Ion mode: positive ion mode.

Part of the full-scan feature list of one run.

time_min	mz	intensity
7.33	340.391	5.0e3
7.33	337.274	5.5e4
7.33	263.237	5.1e4
7.33	377.265	4.5e4
7.33	439.236	2.6e4
7.33	355.283	2.4e4
7.33	534.389	1.1e4
7.33	374.257	9.6e3
7.33	189.128	6.8e3
7.33	319.194	6.6e3
7.33	558.390	5.7e3
7.33	548.406	5.5e3
7.33	423.255	5.0e3
7.33	246.228	4.6e3
7.34	536.406	2.7e4
7.35	279.233	2.1e4
7.35	482.324	5.2e3
7.35	335.153	4.6e3
7.37	344.262	5.9e3
7.37	344.257	5.4e3
7.38	143.958	5.5e3
7.38	361.233	1.1e4
7.38	413.269	6.9e3
7.38	217.107	5.8e3
7.39	184.985	6.8e3
7.39	428.334	5.0e3
7.39	99.513	7.7e3
7.39	627.532	6.3e3
7.40	140.998	1.1e4
7.40	412.777	4.8e3
7.40	185.114	4.5e3
7.41	496.340	3.0e4
7.41	735.417	1.5e4
7.41	518.318	5.6e3
7.43	493.338	2.9e4
7.43	514.328	1.8e4
7.43	560.370	2.7e4
7.43	730.530	6.3e3
7.43	515.344	4.6e3
7.46	780.551	3.7e4
7.46	351.217	2.6e4
7.46	329.577	1.7e4
7.46	293.224	1.7e4
7.46	540.342	1.5e4
7.46	536.409	1.1e4
7.46	383.166	9.5e3
7.46	754.536	8.1e3
7.46	832.577	8.0e3
7.46	435.181	7.0e3
7.46	811.599	6.3e3
7.46	128.061	5.4e3
7.46	269.224	5.1e3
7.46	717.414	5.0e3
7.46	389.175	4.9e3
7.46	247.167	4.6e3
7.47	727.564	1.2e4
7.47	804.548	7.7e3
7.47	259.170	5.7e3
7.47	602.418	7.1e3
7.47	582.380	6.0e3
7.47	450.291	5.0e3
7.48	744.589	5.1e3
7.48	480.346	5.2e4
7.48	305.246	1.3e4
7.48	788.615	1.1e4
7.48	502.327	8.0e3
7.48	584.404	7.8e3
7.49	562.422	2.9e4
7.49	427.304	4.7e3
7.49	679.416	8.5e3
7.49	564.400	5.5e3
7.50	146.979	5.0e3
7.51	241.884	6.4e3
7.51	280.097	5.8e3
7.51	151.033	5.5e3
7.51	214.089	3.5e4
7.51	343.286	1.9e4
7.52	256.263	1.4e4
7.52	217.104	5.6e3
7.53	403.282	1.2e4
7.53	427.295	5.5e3
7.53	210.126	4.6e3
7.54	381.299	2.3e4
7.54	289.250	6.3e3
7.54	219.210	8.3e3
7.54	352.178	7.3e3
7.54	311.151	7.1e3
7.55	237.219	2.5e4
7.55	735.675	1.6e4
7.55	742.775	1.5e4
7.55	738.402	1.4e4
7.55	796.547	8.2e3
7.55	724.519	6.6e3
7.56	455.180	4.3e4
7.56	368.198	3.8e4
7.56	714.737	3.6e4
7.56	473.415	3.1e4
7.56	159.076	2.2e4
7.56	377.185	2.2e4
7.56	325.138	1.1e4
7.56	753.361	1.1e4
7.56	378.183	1.1e4
7.56	529.255	9.0e3
7.56	360.210	8.6e3
7.56	585.319	5.8e3
7.57	804.401	1.1e4
7.57	721.218	3.2e4
7.57	484.437	2.2e4
7.58	510.451	1.2e4
7.58	703.844	1.0e4
7.58	757.374	5.9e3
7.58	259.170	4.6e4
7.58	717.683	3.8e4
7.58	327.216	2.6e4
7.58	249.185	9.0e3
7.58	175.147	5.8e3
7.58	592.468	5.0e3
7.58	149.094	4.9e3
7.58	755.365	4.9e3
7.58	575.502	4.6e3
7.58	712.452	4.6e3
7.59	806.564	6.3e4
7.59	733.383	4.2e4
7.59	235.169	3.9e4
7.59	341.304	3.6e4
7.59	804.549	3.4e4
7.59	583.323	3.2e4
7.59	768.577	2.6e4
7.59	118.064	2.3e4
7.59	207.136	2.1e4
7.59	565.313	1.9e4
7.59	359.165	1.8e4
7.59	724.520	1.7e4
7.59	605.550	1.4e4
7.59	687.386	1.3e4
7.59	128.061	1.2e4
7.59	627.533	1.2e4
7.59	603.534	1.1e4
7.59	115.053	1.1e4
7.59	666.483	1.0e4
7.59	203.179	9.8e3
7.59	223.167	9.8e3
7.59	131.085	9.3e3
7.59	171.115	9.2e3
7.59	577.520	8.1e3
7.59	185.131	8.0e3
7.59	209.151	7.5e3
7.59	764.547	7.4e3
7.59	177.162	7.1e3
7.59	135.116	6.8e3
7.59	633.514	6.6e3
7.59	346.272	6.4e3
7.59	189.126	6.1e3
7.59	796.594	5.9e3
7.59	191.179	5.9e3
7.59	739.396	5.5e3
7.59	193.120	5.4e3
7.59	121.100	5.3e3
7.59	91.053	5.1e3
7.59	129.068	5.0e3
7.59	145.100	4.8e3
7.59	609.485	4.7e3
7.59	105.069	4.7e3
7.59	599.504	4.6e3
7.59	163.147	4.5e3
7.59	270.279	3.9e4
7.59	782.851	3.7e4
7.59	754.533	3.0e4
7.59	850.553	2.2e4
7.59	766.572	1.8e4
7.59	778.539	1.5e4
7.59	669.415	1.5e4
7.59	217.158	1.2e4
7.59	245.224	1.1e4
7.59	666.477	1.0e4
7.59	700.492	8.2e3
7.59	546.357	6.4e3
7.59	365.159	6.1e3
7.59	633.521	6.0e3
7.59	725.830	6.0e3
7.59	789.621	5.7e3
7.59	411.180	5.6e3
7.59	678.505	5.3e3
7.59	675.433	5.2e3
7.59	770.608	5.0e3
7.59	835.598	4.7e3
7.59	601.519	4.6e3
7.60	184.072	1.9e4
7.60	734.567	1.7e4
7.60	746.594	1.5e4
7.60	728.522	6.2e3
7.60	772.611	6.0e3
7.60	813.683	5.5e3
7.60	876.571	5.2e3
7.60	760.868	2.2e4
7.60	732.553	1.9e4
7.60	812.612	1.1e4
7.60	744.592	9.4e3
7.61	502.328	1.2e4
7.62	282.277	2.9e4
7.62	368.426	5.7e4
7.62	425.286	1.7e4
7.63	544.375	3.2e4
7.63	566.352	5.4e3
7.65	343.788	8.2e3
7.66	387.182	2.5e4
7.66	369.208	1.9e4
7.66	588.437	5.3e3
7.66	247.167	4.5e3
7.66	552.402	8.2e3
7.67	375.228	2.4e4
7.67	506.359	7.8e3
7.68	623.318	5.6e4
7.68	574.384	1.1e4
7.68	566.317	4.8e3
7.69	832.581	4.3e4
7.69	850.552	4.3e4
7.69	768.575	4.1e4
7.69	281.247	3.7e4
7.69	752.522	3.4e4
7.69	778.535	2.6e4
7.69	319.194	2.4e4
7.69	169.026	2.2e4
7.69	834.596	2.2e4
7.69	723.497	1.7e4
7.69	335.164	1.6e4
7.69	828.550	1.4e4
7.69	741.533	1.4e4
7.69	742.548	1.4e4
7.69	361.233	1.2e4
7.69	783.074	1.2e4
7.69	700.488	1.2e4
7.69	463.215	1.1e4
7.69	175.147	9.6e3
7.69	112.999	8.9e3
7.69	764.547	8.9e3
7.69	189.163	8.8e3
7.69	824.553	8.4e3
7.69	344.242	7.9e3
7.69	161.132	7.8e3
7.69	808.873	7.7e3
7.69	835.665	7.2e3
7.69	149.131	7.0e3
7.69	546.358	6.7e3
7.69	147.115	6.7e3
7.69	854.562	6.4e3
7.69	792.584	6.1e3
7.69	740.554	6.0e3
7.69	207.173	5.9e3
7.69	447.465	5.8e3
7.69	133.100	5.8e3
7.69	163.147	5.5e3
7.69	469.453	5.2e3
7.69	221.224	5.2e3
7.69	546.487	5.1e3
7.69	179.142	5.0e3
7.69	804.552	6.0e4
7.69	754.537	5.4e4
7.69	725.830	3.0e4
7.69	766.573	2.9e4
7.69	325.211	2.1e4
7.69	794.582	1.6e4
7.69	495.245	1.5e4
7.69	666.482	1.5e4
7.69	537.215	1.5e4
7.69	796.592	9.4e3
7.69	793.551	9.4e3
7.69	790.559	8.4e3
7.69	437.196	7.5e3
7.69	707.372	7.2e3
7.69	639.390	7.0e3
7.69	193.158	6.9e3
7.69	830.562	6.6e3
7.69	816.582	6.2e3
7.69	836.610	5.9e3
7.69	341.160	5.7e3
7.69	360.222	5.5e3
7.70	876.568	1.1e4
7.70	621.439	1.0e4
7.70	393.198	6.4e3
7.70	848.540	5.8e3
7.71	265.250	9.5e3
7.71	645.298	8.7e3
7.72	357.299	9.0e3
7.73	429.298	1.5e4
7.74	415.235	6.2e3
7.74	185.114	6.5e3
7.74	353.265	6.4e3
7.77	627.532	5.1e3
7.77	229.139	5.7e3
7.78	664.462	1.9e4
7.78	217.101	5.6e3
7.79	492.346	7.4e3
7.79	229.142	5.8e3
7.79	369.336	5.3e3
7.79	210.127	6.0e3
7.80	533.388	1.2e4
7.80	590.358	5.6e3
7.81	104.106	1.1e4
7.81	199.188	7.4e3
7.81	515.311	4.7e3
7.81	369.208	5.6e3
7.82	375.227	4.4e4
7.82	512.495	1.8e4
7.82	387.182	1.5e4
7.83	357.299	4.2e4
7.83	265.253	3.1e4
7.83	379.282	3.1e4
7.83	247.241	1.1e4
7.83	165.990	9.1e3
7.83	665.467	6.6e3
7.83	441.249	5.5e3
7.83	536.371	2.9e4
7.83	558.352	1.2e4
7.84	494.317	7.0e3
7.84	626.394	4.6e3
7.85	578.419	4.3e4
7.85	833.595	7.2e3
7.85	600.400	3.2e4
7.85	782.851	2.7e4
7.85	345.209	1.1e4
7.85	271.238	7.0e3
7.85	725.830	7.0e3
7.85	538.344	6.6e3
7.85	769.584	6.1e3
7.86	289.250	2.0e4
7.86	351.225	2.0e4
7.86	794.587	7.0e3
7.86	700.492	5.6e3
7.87	371.100	8.2e3
7.87	355.069	6.9e3
7.87	560.127	4.9e3
7.88	559.132	1.1e4
7.88	406.264	5.2e3
7.88	198.185	6.1e4
7.89	90.507	3.7e4
7.89	488.358	2.7e4
7.90	620.437	3.1e4
7.90	867.542	2.4e4
7.91	91.504	1.4e4
7.91	141.982	3.1e4
7.91	98.960	1.4e4
7.91	217.104	6.8e3
7.91	100.956	5.7e3
7.92	99.512	1.1e4
7.92	868.544	9.0e3
7.92	489.361	6.6e3
7.92	143.959	8.4e3
7.92	893.558	6.1e3
7.92	236.070	4.6e3
7.93	140.996	1.1e4
7.93	279.092	2.0e4
7.93	142.988	4.9e3
7.93	111.019	4.7e3
7.94	184.984	1.3e4
7.94	328.319	4.9e3
7.95	472.364	5.1e3
7.96	428.336	5.8e3
7.96	186.981	5.6e3
7.97	604.434	1.0e4
7.98	626.404	7.7e3
7.98	882.492	5.5e3
7.98	494.586	4.5e4
7.98	538.329	3.6e4
7.98	322.346	1.1e4
7.98	494.763	6.0e3
7.98	516.577	5.5e3
7.98	706.586	5.4e3
7.99	667.561	5.0e3
7.99	536.407	1.2e4
8.00	558.389	5.1e3
8.01	125.986	2.5e4
8.01	312.327	6.6e3
8.01	310.312	5.4e3
8.01	377.241	3.5e4
8.01	496.370	3.0e4
8.01	700.499	4.6e3
8.02	389.197	4.9e4
8.02	518.353	1.5e4
8.02	564.339	1.0e4
8.02	387.197	8.3e3
8.02	496.250	6.8e3
8.02	584.404	6.8e3
8.02	315.267	6.0e3
8.02	371.224	5.5e3
8.02	728.579	5.1e3
8.02	520.612	5.1e3
8.02	700.489	4.6e3
8.02	562.421	1.5e4
8.03	675.542	5.7e4
8.03	194.153	1.4e4
8.03	678.507	4.9e3
8.04	197.172	1.9e4
8.04	788.612	1.8e4
8.04	229.139	6.6e3
8.04	560.407	1.8e4
8.04	730.538	1.1e4
8.05	538.423	3.2e4
8.05	540.533	1.8e4
8.05	706.582	6.0e3
